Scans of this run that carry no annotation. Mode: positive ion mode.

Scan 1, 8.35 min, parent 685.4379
685.4377 [100]

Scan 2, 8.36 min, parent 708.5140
439.1980 [17]; 440.2000 [4]; 495.2623 [99]; 496.2661 [31]; 497.2667 [6]; 551.3274 [100]; 552.3309 [40]; 553.3356 [9]; 607.3916 [83]; 608.3938 [38]; 609.3960 [9]; 663.4529 [55]; 664.4601 [28]; 665.4532 [5]

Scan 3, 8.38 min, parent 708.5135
383.1359 [2]; 439.1968 [18]; 440.2014 [3]; 495.2616 [100]; 496.2665 [32]; 497.2692 [6]; 551.3276 [99]; 552.3318 [32]; 553.3329 [8]; 607.3910 [89]; 608.3949 [41]; 609.3941 [9]; 663.4553 [58]; 664.4577 [32]; 665.4544 [7]; 666.4655 [3]

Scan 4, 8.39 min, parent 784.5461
103.0211 [3]; 105.0370 [98]; 106.0410 [12]; 122.0658 [100]; 123.0698 [13]; 124.0567 [91]; 125.0598 [6]; 439.2017 [11]; 495.2626 [60]; 496.2688 [16]; 497.2749 [3]; 551.3250 [66]; 552.3302 [31]; 553.3317 [7]; 607.3919 [66]; 608.3922 [33]; 609.3959 [5]; 663.4529 [59]; 664.4598 [22]; 665.4608 [3]

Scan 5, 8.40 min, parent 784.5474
103.0213 [4]; 105.0373 [100]; 106.0402 [13]; 122.0662 [94]; 123.0689 [8]; 124.0570 [87]; 125.0597 [9]; 198.9561 [2]; 383.1340 [2]; 439.1958 [8]; 440.2076 [3]; 495.2625 [53]; 496.2668 [16]; 551.3254 [59]; 552.3264 [24]; 553.3315 [6]; 607.3900 [65]; 608.3907 [36]; 609.3984 [6]; 663.4522 [49]; 664.4576 [26]; 665.4603 [5]; 781.3950 [2]; 784.5506 [3]

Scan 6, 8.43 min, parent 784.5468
103.0212 [2]; 105.0371 [92]; 106.0419 [6]; 122.0663 [83]; 123.0684 [9]; 124.0572 [100]; 125.0625 [6]; 439.2013 [6]; 495.2623 [49]; 496.2643 [18]; 497.2704 [3]; 551.3255 [59]; 552.3307 [26]; 553.3303 [2]; 607.3885 [55]; 608.3935 [27]; 609.3981 [8]; 663.4520 [53]; 664.4564 [23]; 665.4621 [4]; 781.5012 [3]; 784.5443 [2]

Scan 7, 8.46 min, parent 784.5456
105.0373 [97]; 106.0400 [5]; 122.0663 [100]; 123.0693 [11]; 124.0567 [71]; 125.0618 [6]; 439.1990 [9]; 495.2619 [47]; 496.2609 [16]; 497.2658 [4]; 551.3276 [67]; 552.3264 [28]; 553.3359 [5]; 607.3290 [2]; 607.3887 [50]; 608.3942 [22]; 609.3842 [4]; 663.4549 [55]; 664.4550 [22]; 665.4639 [5]; 781.1907 [4]; 781.5072 [2]

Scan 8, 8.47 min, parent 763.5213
59.0204 [4]; 101.0374 [100]; 102.0388 [10]; 102.0932 [5]; 495.2605 [9]; 551.3198 [14]; 552.3284 [4]; 607.3990 [6]; 608.3999 [4]; 663.4443 [5]

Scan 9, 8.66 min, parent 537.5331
90.9406 [4]; 158.9374 [5]; 226.9283 [2]; 256.2487 [7]; 281.2803 [18]; 282.2650 [100]; 283.2670 [22]; 284.2807 [3]; 299.2910 [13]; 300.2945 [3]; 310.2999 [3]; 311.2775 [3]

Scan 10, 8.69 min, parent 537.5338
122.0651 [2]; 158.9384 [4]; 256.2470 [4]; 281.2812 [16]; 282.2658 [100]; 283.2694 [17]; 284.2764 [5]; 299.2932 [18]; 300.2963 [6]; 311.2823 [4]; 535.3262 [2]

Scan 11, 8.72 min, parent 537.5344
90.9428 [6]; 105.0372 [4]; 107.9356 [5]; 158.9392 [11]; 256.2484 [21]; 281.2808 [24]; 282.2651 [100]; 283.2674 [20]; 284.2789 [8]; 299.2930 [18]; 311.2881 [6]; 382.7913 [4]; 535.2806 [4]; 535.3231 [5]

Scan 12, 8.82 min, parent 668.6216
90.9419 [6]; 158.9386 [8]; 216.9043 [3]; 226.9310 [10]; 283.2482 [100]; 284.2511 [18]; 311.2823 [96]; 312.2852 [23]; 473.2729 [10]; 665.5186 [6]; 666.3291 [4]; 666.5716 [3]; 668.6180 [35]

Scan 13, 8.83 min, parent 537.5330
90.9423 [4]; 105.0374 [4]; 158.9381 [12]; 207.9360 [4]; 226.9344 [7]; 256.2467 [11]; 281.2816 [10]; 282.2651 [100]; 283.2687 [35]; 284.2827 [3]; 299.2944 [20]; 300.2946 [6]; 311.2795 [6]; 534.5539 [4]

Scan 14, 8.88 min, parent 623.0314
158.9373 [11]; 167.9771 [6]; 287.9297 [5]; 288.9155 [5]; 289.9282 [9]; 291.9232 [6]; 292.9116 [5]; 311.9375 [8]; 331.9419 [16]; 349.9589 [8]; 351.9483 [11]; 353.9444 [10]; 354.9292 [6]; 373.9520 [8]; 391.9646 [6]; 393.9633 [27]; 395.9513 [5]; 411.9748 [8]; 413.9694 [14]; 415.9676 [11]; 455.9832 [20]; 475.9892 [41]; 477.9845 [49]; 540.0028 [100]; 541.0060 [16]; 558.0139 [37]; 621.4187 [9]; 623.0306 [96]

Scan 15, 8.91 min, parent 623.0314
90.9412 [4]; 175.0116 [5]; 226.9338 [5]; 248.9634 [5]; 269.2282 [5]; 269.9234 [5]; 269.9777 [4]; 287.9307 [5]; 289.9283 [7]; 311.9339 [4]; 331.9386 [18]; 333.9478 [4]; 351.9500 [10]; 353.9453 [5]; 373.9543 [5]; 393.9621 [19]; 395.9584 [7]; 413.9738 [10]; 415.9712 [20]; 455.9803 [18]; 457.9807 [6]; 475.9921 [20]; 477.9875 [38]; 478.9843 [5]; 540.0048 [100]; 541.0048 [5]; 558.0156 [35]; 623.0339 [80]

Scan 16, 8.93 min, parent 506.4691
197.0572 [2]; 229.1354 [3]; 322.2573 [2]; 434.3716 [3]; 437.1867 [4]; 506.4694 [100]

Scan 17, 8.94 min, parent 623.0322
175.0092 [4]; 204.9539 [4]; 245.9205 [4]; 289.9341 [5]; 290.9147 [7]; 291.9271 [7]; 331.9393 [10]; 351.9505 [6]; 353.9472 [6]; 393.9616 [17]; 413.9732 [10]; 415.9657 [14]; 455.9816 [15]; 457.9767 [4]; 475.9890 [20]; 477.9838 [38]; 540.0062 [100]; 541.0126 [6]; 558.0149 [33]; 623.0330 [91]

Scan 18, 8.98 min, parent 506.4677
90.9407 [4]; 132.9575 [4]; 158.9389 [5]; 378.3087 [3]; 434.3760 [6]; 437.1893 [7]; 506.4686 [100]

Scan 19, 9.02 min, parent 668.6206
90.9416 [3]; 132.9577 [3]; 158.9392 [12]; 222.9595 [3]; 226.9324 [10]; 255.0950 [3]; 283.2490 [78]; 284.2551 [11]; 309.2666 [3]; 311.2819 [100]; 312.2880 [24]; 473.2746 [4]; 668.6237 [24]

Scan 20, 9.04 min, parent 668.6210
132.9597 [4]; 158.9383 [18]; 191.0056 [3]; 226.9351 [13]; 229.1365 [5]; 283.2489 [100]; 284.2528 [15]; 311.2822 [63]; 312.2884 [19]; 357.1457 [3]; 473.2756 [7]; 666.2822 [3]; 668.6201 [18]

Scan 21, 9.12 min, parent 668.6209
90.9401 [5]; 158.9393 [20]; 212.0814 [5]; 226.9318 [27]; 283.2491 [100]; 284.2546 [23]; 309.2608 [5]; 311.2829 [88]; 312.2336 [5]; 312.2852 [22]; 473.2783 [11]; 497.2653 [5]; 668.6172 [45]

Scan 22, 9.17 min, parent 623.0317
216.9019 [4]; 289.9292 [7]; 309.9384 [6]; 311.9380 [4]; 329.9485 [4]; 331.9444 [11]; 351.9512 [7]; 352.9353 [4]; 391.9703 [4]; 393.9643 [26]; 395.9609 [5]; 411.9754 [6]; 413.9697 [17]; 415.9673 [13]; 455.9822 [19]; 457.9781 [6]; 475.9877 [19]; 477.9841 [40]; 540.0045 [100]; 541.0029 [10]; 558.0156 [30]; 623.0303 [93]

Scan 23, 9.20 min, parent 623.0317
226.9287 [8]; 289.9281 [8]; 290.9120 [6]; 291.9258 [5]; 331.9423 [14]; 351.9494 [8]; 353.9477 [6]; 373.9571 [5]; 393.9638 [23]; 395.9597 [6]; 413.9688 [10]; 415.9655 [15]; 455.9831 [23]; 457.9762 [7]; 475.9883 [23]; 477.9846 [35]; 540.0042 [100]; 541.0022 [14]; 558.0148 [31]; 623.0313 [88]

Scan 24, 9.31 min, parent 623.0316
287.9326 [5]; 289.9287 [5]; 331.9432 [11]; 351.9500 [10]; 352.9323 [4]; 353.9441 [5]; 393.9628 [17]; 413.9683 [12]; 415.9677 [11]; 455.9815 [18]; 457.9781 [6]; 475.9896 [24]; 477.9840 [42]; 540.0026 [100]; 541.0067 [7]; 558.0146 [29]; 623.0305 [95]

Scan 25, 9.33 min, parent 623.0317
287.9340 [4]; 289.9309 [6]; 291.9268 [4]; 331.9412 [12]; 333.9374 [5]; 351.9489 [9]; 353.9477 [5]; 373.9546 [5]; 391.9679 [5]; 393.9645 [21]; 395.9600 [5]; 413.9692 [16]; 415.9638 [15]; 455.9817 [21]; 457.9812 [6]; 475.9890 [25]; 477.9848 [37]; 540.0037 [100]; 541.0060 [10]; 558.0138 [35]; 559.0179 [4]; 623.0317 [92]

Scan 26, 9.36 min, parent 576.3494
70.0260 [7]; 86.0599 [3]; 110.0390 [54]; 111.0424 [5]; 116.0395 [23]; 138.0385 [18]; 156.0502 [2]; 166.0376 [3]; 178.1103 [29]; 183.1266 [69]; 184.1283 [12]; 206.1075 [7]; 207.1102 [2]; 211.1248 [78]; 212.1261 [14]; 223.1366 [100]; 224.1405 [14]; 229.1365 [11]; 230.1387 [3]; 235.1033 [2]; 251.1346 [85]; 252.1381 [14]; 324.2232 [5]; 326.1979 [27]; 327.1982 [9]; 461.2829 [11]; 462.2829 [3]; 576.3486 [12]

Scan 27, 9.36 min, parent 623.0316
269.9218 [5]; 287.9327 [5]; 289.9289 [7]; 290.9140 [4]; 291.9225 [5]; 311.9343 [4]; 331.9427 [13]; 351.9493 [8]; 353.9450 [4]; 373.9570 [5]; 393.9627 [22]; 413.9705 [17]; 415.9643 [14]; 455.9814 [20]; 457.9777 [7]; 475.9897 [21]; 477.9855 [37]; 540.0027 [100]; 541.0063 [11]; 558.0142 [32]; 602.0227 [4]; 623.0322 [86]

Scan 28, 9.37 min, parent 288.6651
70.0265 [14]; 86.0608 [10]; 93.0111 [2]; 95.0251 [3]; 110.0396 [100]; 111.0429 [8]; 116.0403 [30]; 123.0266 [2]; 138.0385 [6]; 155.0680 [2]; 166.0743 [2]; 166.9609 [3]; 178.1109 [36]; 179.1149 [5]; 183.1270 [2]; 206.1038 [3]; 211.1248 [3]; 223.1364 [47]; 224.1398 [7]; 234.1036 [3]; 250.9240 [2]; 251.1348 [25]; 252.1377 [7]; 286.2946 [5]

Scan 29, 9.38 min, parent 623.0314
125.9620 [5]; 287.9350 [4]; 289.9294 [8]; 290.9131 [6]; 291.9256 [5]; 329.9461 [4]; 331.9413 [11]; 333.9374 [4]; 351.9497 [7]; 352.9394 [4]; 373.9542 [5]; 393.9638 [25]; 395.9574 [5]; 413.9689 [14]; 415.9644 [14]; 455.9829 [19]; 457.9777 [5]; 475.9896 [22]; 477.9851 [36]; 478.9800 [4]; 540.0040 [100]; 541.0096 [9]; 558.0167 [30]; 623.0319 [84]

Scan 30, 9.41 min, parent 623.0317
269.9232 [4]; 287.9341 [4]; 289.9291 [7]; 290.9165 [4]; 329.9449 [5]; 331.9437 [12]; 333.9410 [4]; 351.9500 [10]; 353.9459 [4]; 373.9572 [5]; 393.9629 [22]; 395.9599 [5]; 413.9688 [14]; 415.9653 [16]; 455.9828 [21]; 457.9772 [7]; 475.9899 [24]; 477.9856 [41]; 540.0037 [100]; 541.0073 [9]; 558.0148 [31]; 623.0312 [84]

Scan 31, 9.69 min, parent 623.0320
289.9286 [7]; 329.9458 [4]; 331.9431 [10]; 351.9496 [9]; 353.9465 [4]; 393.9630 [21]; 413.9709 [13]; 415.9664 [14]; 455.9828 [19]; 457.9779 [6]; 475.9897 [21]; 477.9846 [39]; 540.0035 [100]; 541.0060 [8]; 558.0136 [33]; 623.0314 [85]

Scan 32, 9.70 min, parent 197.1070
70.0263 [43]; 70.9202 [7]; 72.0421 [14]; 72.8979 [14]; 90.9129 [7]; 98.0255 [42]; 98.9409 [9]; 100.0441 [11]; 111.9983 [6]; 114.9207 [9]; 124.0819 [40]; 124.9893 [17]; 126.0529 [7]; 130.9704 [9]; 132.9300 [73]; 134.9332 [7]; 141.1102 [19]; 142.9274 [14]; 149.0847 [6]; 150.9432 [54]; 153.0408 [14]; 154.0472 [100]; 155.0498 [8]; 155.9477 [13]; 168.9570 [13]; 169.1096 [29]; 180.0778 [6]; 197.1068 [42]

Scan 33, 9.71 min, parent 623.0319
269.9230 [4]; 289.9294 [7]; 290.9142 [4]; 291.9263 [4]; 311.9359 [4]; 329.9455 [4]; 331.9422 [11]; 351.9495 [9]; 353.9452 [5]; 373.9539 [4]; 393.9632 [21]; 395.9599 [4]; 413.9705 [14]; 415.9662 [14]; 455.9816 [19]; 457.9774 [6]; 475.9903 [21]; 477.9851 [34]; 540.0037 [100]; 541.0065 [8]; 558.0151 [32]; 623.0320 [82]

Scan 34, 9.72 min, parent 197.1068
70.0262 [33]; 70.9189 [13]; 72.0414 [19]; 72.8978 [24]; 98.0267 [49]; 98.9407 [12]; 111.9972 [8]; 114.9179 [11]; 124.0818 [39]; 124.9887 [11]; 125.0397 [5]; 126.0477 [7]; 130.9359 [6]; 130.9716 [5]; 132.9293 [91]; 141.1106 [22]; 142.9262 [13]; 148.9864 [5]; 150.9425 [49]; 152.0808 [6]; 153.0390 [20]; 154.0474 [100]; 155.0501 [7]; 155.9493 [11]; 168.9579 [6]; 169.1103 [21]; 173.9608 [7]; 197.1074 [36]

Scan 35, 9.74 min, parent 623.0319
125.9613 [5]; 269.9210 [4]; 287.9336 [5]; 289.9303 [6]; 290.9140 [4]; 291.9258 [5]; 329.9461 [5]; 331.9424 [13]; 333.9379 [5]; 351.9493 [9]; 353.9453 [5]; 373.9531 [5]; 393.9622 [23]; 395.9590 [4]; 413.9696 [15]; 415.9653 [14]; 455.9827 [21]; 457.9789 [6]; 475.9895 [23]; 477.9849 [38]; 478.9805 [4]; 540.0037 [100]; 541.0050 [10]; 558.0145 [32]; 559.0172 [4]; 623.0317 [79]

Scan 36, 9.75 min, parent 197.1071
70.0258 [27]; 70.9200 [7]; 72.0431 [13]; 72.8988 [15]; 90.9121 [7]; 98.0266 [35]; 98.9408 [6]; 100.0429 [11]; 111.9956 [7]; 114.9167 [15]; 116.9431 [6]; 124.0819 [46]; 124.9888 [5]; 126.0482 [9]; 130.9726 [9]; 132.9288 [48]; 136.9917 [6]; 141.1100 [18]; 142.9265 [18]; 148.9457 [6]; 150.9424 [44]; 153.0391 [12]; 154.0476 [100]; 155.0044 [6]; 155.9478 [6]; 169.1091 [32]; 180.0794 [7]; 197.1063 [41]

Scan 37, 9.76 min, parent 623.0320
269.9224 [4]; 287.9338 [4]; 289.9283 [7]; 290.9132 [5]; 291.9250 [4]; 329.9473 [4]; 331.9429 [12]; 333.9373 [4]; 351.9501 [9]; 353.9447 [5]; 373.9548 [4]; 393.9626 [22]; 395.9598 [4]; 413.9703 [12]; 415.9652 [12]; 455.9829 [21]; 457.9783 [6]; 475.9896 [22]; 477.9848 [36]; 540.0035 [100]; 541.0074 [8]; 558.0151 [30]; 623.0325 [79]

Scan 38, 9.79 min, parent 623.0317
125.9618 [4]; 269.9226 [5]; 287.9343 [5]; 289.9302 [7]; 290.9129 [5]; 291.9259 [4]; 309.9401 [4]; 329.9478 [4]; 331.9427 [12]; 333.9383 [5]; 351.9489 [8]; 353.9470 [5]; 373.9557 [5]; 393.9629 [23]; 413.9702 [13]; 415.9652 [16]; 455.9816 [19]; 457.9781 [6]; 475.9898 [22]; 477.9846 [37]; 540.0038 [100]; 541.0063 [8]; 558.0150 [29]; 623.0320 [77]

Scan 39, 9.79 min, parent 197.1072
70.0265 [37]; 70.9192 [17]; 72.0420 [9]; 72.8985 [14]; 90.9124 [8]; 98.0258 [47]; 98.9721 [5]; 100.0425 [9]; 111.9962 [10]; 116.9405 [6]; 124.0821 [51]; 132.9290 [34]; 137.0446 [9]; 141.1113 [8]; 142.9267 [13]; 150.9423 [40]; 152.0790 [5]; 153.0421 [16]; 154.0470 [100]; 154.0959 [5]; 155.0047 [6]; 155.0513 [10]; 155.9467 [7]; 168.9585 [7]; 169.1091 [37]; 173.9600 [7]; 180.0801 [5]; 197.1071 [45]

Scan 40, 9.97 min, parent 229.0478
86.9661 [7]; 98.9405 [12]; 98.9706 [8]; 104.9806 [25]; 106.9765 [29]; 114.9651 [7]; 116.9816 [42]; 118.9779 [8]; 122.9934 [57]; 124.9890 [83]; 125.0424 [10]; 130.9717 [11]; 130.9987 [7]; 132.9796 [24]; 134.9715 [10]; 134.9941 [100]; 136.9911 [63]; 142.9189 [7]; 143.0021 [15]; 146.9959 [6]; 149.0124 [21]; 155.0035 [35]; 156.9335 [8]; 158.9393 [8]; 161.0144 [19]; 173.0143 [25]; 181.0744 [7]; 209.0405 [42]

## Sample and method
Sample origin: Staphylococcus sp.
Mass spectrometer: impact HD
Sample: setting: human skin isolate; material: culture extract of skin isolate; extract: SPE HLB, 100% MeOH elution; medium: TSB
Dataset: Human Skin Microbiome Isolates
Tags: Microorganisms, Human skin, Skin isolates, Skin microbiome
